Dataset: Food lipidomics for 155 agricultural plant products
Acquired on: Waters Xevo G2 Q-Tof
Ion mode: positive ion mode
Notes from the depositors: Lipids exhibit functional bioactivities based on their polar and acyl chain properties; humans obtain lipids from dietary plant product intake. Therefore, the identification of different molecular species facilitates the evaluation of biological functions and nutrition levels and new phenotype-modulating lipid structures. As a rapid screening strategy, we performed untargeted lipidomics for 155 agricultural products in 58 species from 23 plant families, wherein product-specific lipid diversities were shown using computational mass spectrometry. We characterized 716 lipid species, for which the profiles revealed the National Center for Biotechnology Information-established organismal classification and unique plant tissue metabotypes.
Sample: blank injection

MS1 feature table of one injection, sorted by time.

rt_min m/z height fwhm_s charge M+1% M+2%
0.26 213.151 1.7e2 2 - - -
0.26 107.967 1.6e2 3 - - -
0.26 413.268 2.5e2 2 - - -
0.27 139.047 3.7e2 4 - - -
0.27 182.192 2.9e2 2 - - -
0.27 215.129 4.2e2 2 - - -
0.27 153.091 2.6e2 3 - - -
0.27 223.095 2.2e2 3 - - -
0.27 199.101 2.0e2 2 - - -
0.27 167.036 1.5e2 2 - - -
0.27 226.953 5.3e2 3 - - -
0.27 327.201 2.9e2 3 - - -
0.27 241.203 2.6e2 4 - - -
0.27 199.164 2.4e2 1 - - -
0.27 149.019 2.3e2 2 - - -
0.27 241.163 1.6e2 1 - - -
0.27 185.113 1.6e2 2 - - -
0.27 181.086 1.3e2 3 - - -
0.28 179.132 1.6e2 2 - - -
0.28 283.173 3.5e2 2 - - -
0.28 199.174 2.5e2 3 - - -
0.28 203.137 2.1e2 2 - - -
0.28 201.094 2.1e2 2 - - -
0.28 167.083 1.5e2 3 - - -
0.29 141.096 4.1e2 2 - - -
0.29 167.105 3.0e2 2 - - -
0.29 133.085 2.8e2 3 - - -
0.29 177.056 2.2e2 3 - - -
0.29 196.995 4.3e2 2 - - -
0.29 239.145 2.8e2 2 - - -
0.29 215.162 1.8e2 2 - - -
0.29 139.075 1.4e2 4 - - -
0.30 151.095 5.0e2 2 - - -
0.30 267.120 2.4e2 4 - - -
0.30 197.114 2.2e2 2 - - -
0.30 223.157 1.4e2 2 - - -
0.30 205.066 1.2e2 2 - - -
0.30 207.155 3.7e2 2 - - -
0.30 211.095 3.4e2 4 - - -
0.30 149.023 3.2e2 2 - - -
0.30 169.085 3.5e2 2 - - -
0.30 135.095 2.3e2 1 - - -
0.31 277.132 2.2e2 3 - - -
0.31 207.136 1.3e2 3 - - -
0.31 117.091 3.8e2 5 - - -
0.31 209.136 1.4e2 1 - - -
0.32 190.960 5.1e2 3 - - -
0.32 201.150 3.0e2 4 - - -
0.32 283.170 2.5e2 1 - - -
0.32 197.119 2.1e2 2 - - -
0.32 171.105 1.5e2 3 - - -
0.32 227.167 2.6e2 2 - - -
0.32 101.058 2.2e2 2 - - -
0.32 217.105 2.0e2 2 - - -
0.32 225.123 1.2e2 2 - - -
0.33 153.094 2.7e2 2 - - -
0.33 173.133 2.6e2 2 - - -
0.33 211.134 3.6e2 1 - - -
0.33 217.153 1.5e2 4 - - -
0.33 198.156 4.3e2 1 - - -
0.33 193.145 3.3e2 2 - - -
0.33 225.154 2.9e2 2 - - -
0.34 137.099 3.2e2 2 - - -
0.34 169.083 2.6e2 1 - - -
0.34 141.089 1.8e2 2 - - -
0.34 209.146 1.3e2 2 - - -
0.34 287.887 1.2e2 2 - - -
0.34 158.120 2.0e2 2 - - -
0.35 163.136 4.0e2 3 - - -
0.35 391.280 3.8e2 2 - - -
0.35 219.171 1.6e2 1 - - -
0.35 185.116 1.2e2 3 - - -
0.35 171.127 2.0e2 3 - - -
0.35 228.199 1.3e2 2 - - -
0.35 195.142 1.3e2 2 - - -
0.36 155.111 3.6e2 3 - - -
0.36 251.186 1.7e2 3 - - -
0.36 146.982 3.9e2 2 - - -
0.36 217.106 2.7e2 1 - - -
0.36 200.163 2.4e2 2 - - -
0.36 141.958 3.9e2 5 - - -
0.36 227.160 2.8e2 2 - - -
0.36 207.156 2.5e2 3 - - -
0.36 269.137 1.4e2 3 - - -
0.37 209.152 2.0e2 3 - - -
0.37 239.167 2.0e2 2 - - -
0.37 152.080 1.6e2 3 - - -
0.37 239.125 1.5e2 2 - - -
0.37 197.112 2.1e2 2 - - -
0.37 195.138 1.6e2 3 - - -
0.38 241.201 2.7e2 2 - - -
0.38 171.101 1.5e2 2 - - -
0.39 244.186 2.3e2 2 - - -
0.39 167.012 1.6e2 1 - - -
0.39 183.137 1.5e2 2 - - -
0.40 171.149 4.4e2 3 - - -
0.40 227.187 2.7e2 2 - - -
0.40 155.104 1.9e2 2 - - -
0.40 163.076 2.9e2 3 - - -
0.40 199.174 1.6e2 2 - - -
0.40 198.099 1.6e2 1 - - -
0.41 229.197 2.5e2 2 - - -
0.41 201.001 2.4e2 1 - - -
0.41 177.051 1.9e2 2 - - -
0.41 170.127 5.2e2 3 - - -
0.41 239.142 2.7e2 2 - - -
0.41 244.192 2.3e2 3 - - -
0.42 251.173 1.3e2 2 - - -
0.43 156.110 1.8e2 2 - - -
0.43 318.141 1.8e2 3 - - -
0.43 179.109 1.2e2 2 - - -
0.43 271.232 1.4e2 3 - - -
0.43 193.165 2.1e2 2 - - -
0.43 205.065 1.4e2 3 - - -
0.44 211.168 2.0e2 1 - - -
0.44 155.107 1.5e2 3 - - -
0.44 153.093 1.4e2 1 - - -
0.45 237.111 4.5e2 2 - - -
0.46 193.156 4.0e2 3 - - -
0.46 195.122 3.0e2 2 - - -
0.46 171.149 2.1e2 2 - - -
0.46 237.117 3.1e2 1 - - -
0.46 149.022 3.5e2 3 - - -
0.46 219.171 1.2e2 1 - - -
0.47 103.956 1.8e2 2 - - -
0.47 177.054 2.4e2 2 - - -
0.47 250.180 1.7e2 2 - - -
0.47 202.014 1.5e2 2 - - -
0.49 175.149 1.8e2 3 - - -
0.49 141.955 1.5e2 2 - - -
0.50 155.978 4.6e2 1 - - -
0.51 169.082 2.0e2 4 - - -
0.51 265.104 1.5e2 2 - - -
0.51 149.025 3.1e2 2 - - -
0.51 103.952 2.5e2 1 - - -
0.52 202.018 2.2e2 2 - - -
0.52 237.109 2.2e2 3 - - -
0.52 237.185 1.6e2 2 - - -
0.52 287.892 1.4e2 2 - - -
0.52 279.087 1.5e2 2 - - -
0.53 228.201 4.0e2 2 - - -
0.53 211.171 3.3e2 1 - - -
0.54 239.163 1.8e2 4 - - -
0.54 216.030 1.3e2 2 - - -
0.54 177.054 1.8e2 2 - - -
0.54 158.153 1.5e2 3 - - -
0.55 172.958 1.4e2 2 - - -
0.55 197.154 1.6e2 2 - - -
0.55 173.151 3.8e2 4 - - -
0.55 105.954 1.9e2 4 - - -
0.56 241.208 3.1e2 2 - - -
0.56 216.025 1.6e2 2 - - -
0.56 197.997 1.5e2 2 - - -
0.57 215.026 2.9e2 2 - - -
0.57 183.995 1.7e2 2 - - -
0.58 199.176 1.5e2 2 - - -
0.58 103.953 1.2e2 2 - - -
0.58 391.285 2.4e2 2 - - -
0.58 118.086 1.8e2 1 - - -
0.59 241.203 4.2e2 2 - - -
0.59 171.145 4.3e2 1 - - -
0.59 149.024 3.0e2 4 - - -
0.60 250.216 3.0e2 2 - - -
0.60 169.085 2.3e2 2 - - -
0.61 205.068 1.7e2 1 - - -
0.61 171.149 2.9e2 2 - - -
0.62 216.031 1.3e2 2 - - -
0.62 146.977 3.9e2 3 - - -
0.63 198.006 1.8e2 4 - - -
0.64 274.275 4.4e2 4 - - -
0.64 173.156 2.8e2 1 - - -
0.64 216.035 1.5e2 2 - - -
0.65 103.957 2.9e2 2 - - -
0.66 183.989 2.2e2 4 - - -
0.66 267.157 1.7e2 3 - - -
0.66 180.988 1.3e2 2 - - -
0.67 211.135 1.4e2 2 - - -
0.68 169.088 1.8e2 3 - - -
0.69 274.267 3.4e2 1 - - -
0.69 129.101 3.2e2 2 - - -
0.69 391.284 1.4e2 2 - - -
0.70 198.159 1.4e2 1 - - -
0.70 103.957 1.3e2 2 - - -
0.71 171.150 3.3e2 2 - - -
0.71 141.960 1.8e2 2 - - -
0.71 149.023 5.4e2 4 - - -
0.71 169.089 1.2e2 1 - - -
0.72 258.120 2.2e2 2 - - -
0.72 213.151 1.3e2 2 - - -
0.74 289.291 2.8e2 3 - - -
0.74 118.087 1.4e2 2 - - -
0.74 217.109 1.3e2 2 - - -
0.75 199.002 2.1e2 4 - - -
0.75 149.027 1.6e2 2 - - -
0.75 215.019 1.8e2 2 - - -
0.75 141.957 1.7e2 2 - - -
0.77 171.147 5.1e2 4 - - -
0.77 279.158 1.6e2 3 - - -
0.77 230.244 3.6e2 2 - - -
0.78 171.152 2.1e2 3 - - -
0.78 198.001 1.8e2 2 - - -
0.78 169.089 1.3e2 2 - - -
0.79 188.957 5.2e2 2 - - -
0.79 147.928 5.0e2 2 - - -
0.79 215.020 1.4e2 2 - - -
0.79 198.095 1.3e2 9 - - -
0.79 287.893 1.8e2 1 - - -
0.80 216.036 1.4e2 3 - - -
0.80 230.254 2.1e2 2 - - -
0.80 129.101 1.4e2 2 - - -
0.81 289.295 2.3e2 3 - - -
0.81 391.287 2.3e2 3 - - -
0.81 103.956 1.7e2 3 - - -
0.82 244.263 1.5e2 3 - - -
0.82 149.024 1.7e2 2 - - -
0.83 197.032 2.3e2 3 - - -
0.83 129.106 1.6e2 2 - - -
0.83 149.030 1.2e2 2 - - -
0.83 289.291 4.1e2 2 - - -
0.84 141.961 2.4e2 1 - - -
0.84 103.954 2.3e2 2 - - -
0.85 170.132 4.4e2 2 - - -
0.85 279.099 4.0e2 1 - - -
0.85 216.026 5.0e2 2 - - -
0.85 153.124 2.7e2 3 - - -
0.85 190.952 5.2e2 2 - - -
0.86 149.021 3.5e2 1 - - -
0.86 209.193 4.5e2 2 - - -
0.86 139.049 1.9e2 4 - - -
0.87 171.146 5.4e2 3 - - -
0.87 198.181 4.7e2 3 - - -
0.87 153.130 2.7e2 5 - - -
0.87 219.177 1.6e2 3 - - -
0.87 156.113 1.3e2 4 - - -
0.88 135.115 2.9e2 2 - - -
0.88 199.167 2.3e2 2 - - -
0.89 135.119 4.2e2 3 - - -
0.89 146.983 3.7e2 3 - - -
0.89 191.182 3.0e2 2 - - -
0.89 207.159 1.5e2 2 - - -
0.89 103.956 2.6e2 2 - - -
0.89 301.215 1.9e2 1 - - -
0.89 186.046 1.6e2 2 - - -
0.89 198.010 1.3e2 1 - - -
0.90 230.250 1.8e2 2 - - -
0.91 391.277 2.6e2 2 - - -
0.91 183.106 1.9e2 1 - - -
0.91 318.138 1.7e2 2 - - -
0.91 129.099 1.4e2 3 - - -
0.92 170.136 4.5e2 2 - - -
0.94 198.187 2.0e2 1 - - -
0.94 118.087 1.3e2 3 - - -
0.94 171.148 3.1e2 4 - - -
0.94 199.170 2.2e2 2 - - -
0.94 167.033 1.8e2 2 - - -
0.95 391.289 2.6e2 2 - - -
0.95 244.256 2.6e2 1 - - -
0.95 129.104 1.8e2 2 - - -
0.95 244.271 2.9e2 1 - - -
0.96 216.033 3.9e2 3 - - -
0.96 169.126 1.4e2 2 - - -
0.98 198.003 2.9e2 2 - - -
0.99 391.282 2.0e2 3 - - -
0.99 183.101 1.4e2 5 - - -
1.00 221.116 1.8e2 3 - - -
1.00 205.069 1.4e2 2 - - -
1.01 141.093 1.3e2 3 - - -
1.01 141.963 2.7e2 1 - - -
1.01 103.954 2.0e2 2 - - -
1.02 219.175 1.9e2 2 - - -
1.02 149.933 5.6e2 2 - - -
1.02 149.026 2.5e2 2 - - -
1.02 199.169 2.2e2 4 - - -
1.03 318.135 1.6e2 2 - - -
1.03 215.031 1.4e2 3 - - -
1.04 391.282 3.4e2 2 - - -
1.04 304.285 2.6e2 4 - - -
1.05 169.085 1.9e2 2 - - -
1.06 158.153 1.8e2 2 - - -
1.06 241.211 1.8e2 2 - - -
1.06 141.959 1.7e2 3 - - -
1.06 265.226 1.3e2 2 - - -
1.06 129.101 1.8e2 3 - - -
1.07 241.202 2.5e2 2 - - -
1.07 198.000 1.8e2 2 - - -
1.08 170.123 5.2e2 1 - - -
1.09 118.087 2.2e2 3 - - -
1.09 170.127 5.4e2 1 - - -
1.09 129.104 1.3e2 5 - - -
1.10 251.175 1.6e2 2 - - -
1.10 163.077 1.5e2 3 - - -
1.10 226.185 1.4e2 4 - - -
1.11 171.147 3.2e2 3 - - -
1.11 391.281 1.6e2 3 - - -
1.11 198.095 1.6e2 2 - - -
1.12 209.084 1.6e2 2 - - -
1.12 288.250 2.8e2 2 - - -
1.12 287.884 1.5e2 1 - - -
1.13 147.928 5.0e2 1 - - -
1.13 172.959 1.8e2 2 - - -
1.13 157.097 1.6e2 2 - - -
1.13 301.219 1.5e2 2 - - -
1.13 171.151 4.2e2 2 - - -
1.13 391.271 1.4e2 3 - - -
1.13 219.170 1.3e2 3 - - -
1.13 188.962 4.8e2 2 - - -
1.14 391.281 2.2e2 2 - - -
1.14 199.170 2.0e2 2 - - -
1.14 118.089 1.4e2 1 - - -
1.15 129.102 1.7e2 2 - - -
1.16 183.096 3.6e2 2 - - -
1.16 216.028 1.3e2 2 - - -
1.17 149.027 2.9e2 4 - - -
1.17 301.209 2.6e2 1 - - -
1.19 316.313 3.7e2 2 - - -
1.19 199.173 2.4e2 2 - - -
1.19 169.087 2.2e2 2 - - -
1.19 317.319 1.5e2 2 - - -
1.19 131.106 1.2e2 3 - - -
1.20 316.321 5.3e2 6 - - -
1.20 200.204 2.5e2 2 - - -
1.20 171.141 4.3e2 3 - - -
1.21 146.981 5.2e2 2 - - -
1.21 251.132 2.5e2 3 - - -
1.21 216.029 2.1e2 2 - - -
1.22 171.146 4.0e2 7 - - -
1.22 205.091 2.4e2 1 - - -
1.22 211.113 1.9e2 3 - - -
1.23 155.979 3.5e2 2 - - -
1.23 191.070 2.1e2 2 - - -
1.23 207.160 2.6e2 5 - - -
1.23 211.109 2.4e2 2 - - -
1.24 155.050 2.3e2 3 - - -
1.24 169.085 1.5e2 2 - - -
1.24 177.057 1.3e2 2 - - -
1.25 267.173 5.5e2 1 - - -
1.25 241.207 2.5e2 2 - - -
1.25 301.216 1.7e2 3 - - -
1.25 155.046 1.7e2 4 - - -
1.25 171.134 1.6e2 2 - - -
1.25 266.137 2.3e2 2 - - -
1.25 141.961 2.1e2 2 - - -
1.25 301.132 1.6e2 2 - - -
1.27 211.108 3.3e2 1 - - -
1.27 301.139 3.1e2 2 - - -
1.27 280.159 2.5e2 3 - - -
1.27 251.127 3.4e2 2 - - -
1.27 223.098 1.7e2 2 - - -
1.27 141.955 1.6e2 1 - - -
1.27 272.297 1.4e2 6 - - -
1.28 182.984 5.4e2 4 - - -
1.28 167.034 4.6e2 3 - - -
1.28 150.029 3.3e2 4 - - -
1.29 207.155 2.3e2 2 - - -
1.30 167.031 3.9e2 2 - - -
1.30 239.158 2.1e2 1 - - -
1.30 301.136 3.1e2 2 - - -
1.31 258.124 3.3e2 2 - - -
1.31 191.064 2.7e2 5 - - -
1.31 227.194 2.5e2 2 - - -
1.31 217.108 1.3e2 2 - - -
1.32 155.971 4.3e2 2 - - -
1.32 207.162 2.1e2 2 - - -
1.32 103.957 1.3e2 4 - - -
1.33 241.210 2.1e2 3 - - -
1.33 139.047 1.6e2 2 - - -
1.34 199.168 2.7e2 2 - - -
1.36 287.887 2.3e2 1 - - -
1.36 167.032 1.2e2 3 - - -
1.37 129.104 2.1e2 2 - - -
1.37 237.185 2.0e2 2 - - -
1.37 139.052 2.6e2 3 - - -
1.38 217.110 2.1e2 2 - - -
1.39 316.327 3.3e2 2 - - -
1.39 391.281 2.0e2 2 - - -
1.39 172.956 2.2e2 3 - - -
1.39 258.275 1.8e2 3 - - -
1.40 149.025 4.6e2 2 - - -
1.40 146.982 4.3e2 2 - - -
1.40 199.168 3.0e2 2 - - -
1.40 237.111 1.2e2 3 - - -
1.41 219.173 1.6e2 1 - - -
1.41 139.045 1.6e2 1 - - -
1.41 258.113 1.6e2 3 - - -
1.41 261.243 1.4e2 3 - - -
1.42 170.126 3.8e2 2 - - -
1.42 118.086 2.0e2 2 - - -
1.43 207.166 2.0e2 2 - - -
1.43 332.315 2.0e2 2 - - -
1.43 141.957 1.8e2 2 - - -
1.43 207.154 1.5e2 3 - - -
1.44 149.021 5.2e2 1 - - -
1.44 272.299 2.0e2 1 - - -
1.44 318.140 1.8e2 3 - - -
1.44 714.490 1.2e2 3 - - -
1.45 279.096 1.5e2 2 - - -
1.45 301.211 1.5e2 5 - - -
1.46 391.287 1.9e2 3 - - -
1.46 391.281 3.1e2 2 - - -
1.48 209.081 3.4e2 2 - - -
